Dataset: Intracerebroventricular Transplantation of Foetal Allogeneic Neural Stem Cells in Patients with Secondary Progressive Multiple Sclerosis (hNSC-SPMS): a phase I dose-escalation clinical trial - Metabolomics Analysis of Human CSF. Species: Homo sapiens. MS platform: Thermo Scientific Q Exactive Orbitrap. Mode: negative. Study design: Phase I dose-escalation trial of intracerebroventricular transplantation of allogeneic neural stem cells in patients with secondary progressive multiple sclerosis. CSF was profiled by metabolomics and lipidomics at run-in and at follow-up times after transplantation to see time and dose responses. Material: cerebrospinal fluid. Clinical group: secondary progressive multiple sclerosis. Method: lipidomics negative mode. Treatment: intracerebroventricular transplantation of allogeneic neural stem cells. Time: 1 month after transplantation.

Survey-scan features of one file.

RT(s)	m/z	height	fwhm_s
73	341.208	1.2e4	8
74	245.151	1.6e4	5
74	157.061	1.5e4	19
74	183.138	1.2e4	4
74	205.027	9.1e3	3
74	137.071	1.0e5	2
74	150.066	9.1e4	10
74	157.122	7.0e4	14
74	322.177	1.5e4	8
74	381.009	1.4e4	3
74	360.017	1.0e4	4
75	163.087	8.2e4	64
75	169.097	6.4e4	55
75	194.118	1.6e4	15
75	259.119	1.4e4	6
75	270.215	1.3e4	4
75	226.120	1.1e4	3
75	128.034	1.1e4	12
75	235.145	2.1e4	40
75	208.950	1.2e4	4
75	165.085	9.7e3	4
75	143.045	6.0e4	7
75	267.136	1.5e4	8
75	214.098	1.4e4	8
75	235.109	1.2e4	4
75	302.162	1.1e4	5
76	251.140	2.0e4	5
76	224.128	1.7e4	5
76	278.151	1.6e4	6
76	195.077	1.4e4	10
76	301.144	1.4e4	9
76	178.061	1.1e4	2
76	150.074	8.9e3	8
76	148.076	4.1e4	52
76	150.012	2.2e4	8
76	249.124	1.7e4	4
76	269.013	1.5e4	8
76	130.086	9.7e3	4
77	164.082	8.1e4	8
77	207.113	5.6e4	67
77	227.004	2.6e4	6
77	299.051	1.8e4	4
77	159.055	1.4e4	57
77	197.154	1.2e4	3
77	399.040	1.2e4	8
77	175.062	1.2e4	3
77	176.980	9.4e3	5
77	167.082	7.9e4	13
77	140.071	7.5e4	58
77	246.125	3.1e4	5
77	183.102	1.6e4	17
77	223.133	1.3e4	6
77	158.126	1.2e4	4
77	158.974	9.1e4	22
77	209.067	2.0e4	3
77	133.076	8.5e3	4
78	146.965	6.2e4	23
78	248.079	5.0e4	4
78	345.034	2.5e4	18
78	202.987	4.6e4	76
78	162.892	4.6e4	14
78	216.114	2.6e4	56
78	184.009	2.1e4	6
78	279.172	1.9e4	11
78	200.173	1.6e4	7
78	508.121	1.6e4	8
78	176.092	1.4e4	8
78	179.118	1.2e4	12
78	129.091	1.2e4	9
78	160.097	1.2e4	52
78	182.101	1.1e4	3
78	129.055	8.2e3	4
79	297.244	2.4e4	11
79	267.172	2.3e4	31
79	238.155	2.0e4	4
79	281.151	1.9e4	2
79	169.061	1.5e4	17
79	141.052	1.2e4	5
79	194.981	1.2e4	10
79	149.060	8.2e3	4
79	223.122	5.1e4	4
79	193.098	4.7e4	96
79	161.071	4.2e4	8
79	255.196	2.7e4	46
79	374.992	1.6e4	3
79	146.965	6.0e4	2
79	143.045	5.6e4	5
79	211.133	2.4e4	9
79	173.092	1.2e4	4
79	142.050	1.0e4	6
79	131.035	1.0e4	6
79	155.070	9.2e3	4
80	137.071	9.6e4	6
80	202.029	6.8e4	5
80	222.318	2.6e4	3
80	225.160	2.3e4	10
80	219.008	2.2e4	10
80	375.042	1.9e4	6
80	200.128	1.5e4	10
80	187.133	9.3e3	4
